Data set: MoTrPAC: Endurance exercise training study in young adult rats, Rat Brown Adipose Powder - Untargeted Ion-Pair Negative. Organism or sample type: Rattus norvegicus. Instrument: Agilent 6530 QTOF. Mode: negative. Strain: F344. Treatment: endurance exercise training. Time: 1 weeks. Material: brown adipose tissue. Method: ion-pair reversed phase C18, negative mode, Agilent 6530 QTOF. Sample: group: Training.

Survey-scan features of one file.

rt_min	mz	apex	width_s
12.61	613.019	2.1e3	9
12.63	579.035	2.6e3	13
12.63	497.018	2.5e3	10
12.63	581.020	2.0e3	15
12.64	514.284	2.7e3	10
12.64	387.024	2.4e3	40
12.66	484.375	2.4e3	6
12.66	419.023	2.2e3	18
12.68	454.051	4.1e3	5
12.68	405.016	3.2e3	44
12.68	467.019	2.4e3	15
12.68	443.022	2.3e3	24
12.69	236.096	3.9e3	6
12.69	908.205	2.4e3	7
12.69	427.021	2.2e3	19
12.71	463.022	3.2e3	51
12.71	491.021	2.7e3	13
12.71	449.016	2.5e3	30
12.73	645.028	2.1e3	12
12.74	541.027	3.3e3	14
12.74	451.024	2.7e3	33
12.74	373.010	2.6e3	28
12.74	507.032	2.5e3	15
12.74	343.260	2.2e3	6
12.74	521.026	2.2e3	4
12.74	425.023	2.1e3	11
12.74	330.999	2.0e3	37
12.78	497.024	3.1e3	21
12.78	441.012	2.5e3	20
12.78	665.043	2.2e3	11
12.78	459.021	2.1e3	14
12.79	515.029	2.7e3	25
12.79	479.026	2.4e3	15
12.81	467.013	2.9e3	8
12.83	499.017	3.4e3	24
12.83	615.039	2.8e3	26
12.84	387.015	2.9e3	20
12.84	465.020	2.9e3	28
12.84	886.164	2.6e3	6
12.84	647.044	2.0e3	16
12.84	691.041	2.0e3	10
12.86	864.181	8.8e3	6
12.86	555.033	2.9e3	25
12.86	431.288	2.3e3	9
12.86	675.035	2.0e3	8
12.88	663.027	2.3e3	13
12.89	445.015	3.2e3	7
12.89	523.028	2.9e3	17
12.89	409.007	2.4e3	10
12.89	425.340	2.2e3	8
12.89	514.029	2.0e3	19
12.89	419.017	1.9e3	31
12.91	423.010	3.7e3	42
12.91	499.020	3.6e3	38
12.91	559.033	3.5e3	42
12.91	421.009	3.2e3	28
12.91	481.019	3.2e3	34
12.91	503.023	3.0e3	27
12.91	401.339	3.0e3	6
12.91	475.019	3.0e3	47
12.91	447.022	2.8e3	31
12.91	439.008	2.6e3	7
12.91	521.030	2.6e3	18
12.91	383.012	2.3e3	46
12.91	661.034	2.0e3	20
12.93	501.026	4.5e3	41
12.93	517.018	3.8e3	20
12.93	441.005	3.7e3	40
12.93	437.020	3.3e3	42
12.93	477.024	2.9e3	29
12.93	479.016	2.6e3	7
12.93	400.245	2.1e3	5
12.94	469.026	4.5e3	34
12.94	495.023	3.6e3	27
12.94	485.015	3.5e3	59
12.94	541.034	3.0e3	18
12.94	539.033	2.8e3	28
12.94	553.033	2.7e3	17
12.94	449.018	2.7e3	33
12.94	587.036	2.5e3	29
12.96	487.020	5.6e3	48
12.96	455.015	4.9e3	51
12.96	529.029	3.8e3	41
12.96	483.022	3.6e3	27
12.96	509.027	3.4e3	33
12.96	561.033	3.3e3	33
12.96	465.016	3.3e3	32
12.96	461.020	2.9e3	42
12.96	457.016	2.4e3	15
12.96	504.021	2.2e3	3
12.96	403.015	2.2e3	25
12.98	519.025	5.5e3	44
12.98	513.026	3.6e3	49
12.98	571.038	3.2e3	36
12.98	429.012	2.4e3	46
12.99	497.023	3.5e3	46
12.99	453.012	3.1e3	49
12.99	580.039	2.1e3	5
12.99	395.009	2.1e3	41
12.99	359.001	2.0e3	32
13.01	558.327	5.4e3	6
13.01	515.027	4.2e3	39
13.01	428.276	4.0e3	5
13.01	440.225	3.9e3	5
13.01	543.029	3.8e3	49
13.01	477.019	3.4e3	21
13.01	637.041	2.5e3	28
13.01	381.003	2.5e3	36
13.01	555.354	2.4e3	5
13.01	671.041	2.1e3	8
13.01	938.139	2.0e3	8
13.01	1023.116	2.0e3	7
13.03	473.010	4.9e3	50
13.03	467.018	3.3e3	22
13.03	447.014	2.9e3	19
13.03	391.005	2.4e3	56
13.03	280.983	2.2e3	8
13.03	339.002	2.2e3	16
13.03	445.019	2.2e3	5
13.04	547.027	4.8e3	59
13.04	511.025	3.1e3	41
13.04	435.014	2.6e3	47
13.06	531.024	4.7e3	52
13.06	591.034	4.3e3	49
13.06	525.025	3.2e3	42
13.06	593.036	3.2e3	35
13.06	491.018	3.2e3	17
13.06	573.036	3.1e3	28
13.06	509.021	3.1e3	14
13.06	489.020	2.6e3	8
13.06	443.018	2.3e3	19
13.06	375.004	2.2e3	15
13.06	797.035	2.1e3	9
13.06	566.030	2.1e3	31
13.06	368.999	2.0e3	16
13.08	401.338	4.3e3	6
13.08	541.027	3.8e3	19
13.08	575.032	3.6e3	48
13.08	557.033	3.6e3	48
13.08	343.260	2.8e3	6
13.08	433.011	2.7e3	39
13.08	809.035	2.3e3	15
13.09	551.026	5.2e3	56
13.09	483.014	3.9e3	24
13.09	332.183	3.0e3	4
13.09	401.005	3.0e3	35
13.09	356.998	2.6e3	31
13.09	389.004	2.2e3	28
13.09	681.028	2.1e3	13
13.09	550.021	2.0e3	15
13.11	143.108	5.6e3	5
13.11	521.021	3.2e3	32
13.11	643.039	2.8e3	29
13.11	409.003	2.6e3	12
13.11	542.333	2.5e3	4
13.11	518.016	2.1e3	29
13.13	385.270	4.5e3	6
13.13	605.037	3.4e3	37
13.13	625.034	3.2e3	27
13.13	467.012	3.2e3	28
13.13	459.014	2.6e3	25
13.13	713.034	2.3e3	10
13.13	574.035	2.1e3	38
13.14	251.096	8.3e3	5
13.14	503.016	3.4e3	26
13.14	775.034	2.8e3	13
13.14	451.016	2.7e3	10
13.14	514.022	2.2e3	16
13.14	552.031	2.1e3	21
13.16	498.290	4.6e3	5
13.16	577.029	3.8e3	73
13.16	523.019	3.7e3	25
13.16	507.022	3.1e3	17
13.16	582.025	2.8e3	27
13.16	705.041	2.5e3	8
13.16	445.011	2.3e3	29
13.16	431.016	2.2e3	23
13.16	821.038	2.1e3	16
13.16	506.005	2.0e3	24
13.16	580.030	2.0e3	10
13.18	378.153	5.3e3	5
13.18	587.027	4.0e3	30
13.18	517.020	3.9e3	36
13.18	589.034	3.2e3	38
13.18	375.179	3.1e3	4
13.18	539.021	3.1e3	38
13.18	479.021	3.1e3	21
13.18	493.017	3.0e3	20
13.18	521.012	3.0e3	34
13.18	556.025	2.4e3	17
13.18	562.030	2.2e3	52
13.18	236.105	2.0e3	4
13.18	817.037	2.0e3	21
13.19	613.029	3.9e3	36
13.19	617.033	2.9e3	32
13.19	417.011	2.7e3	15
13.19	363.004	2.4e3	22
13.19	558.032	2.1e3	34
13.21	469.018	3.6e3	21
13.21	599.031	3.3e3	37
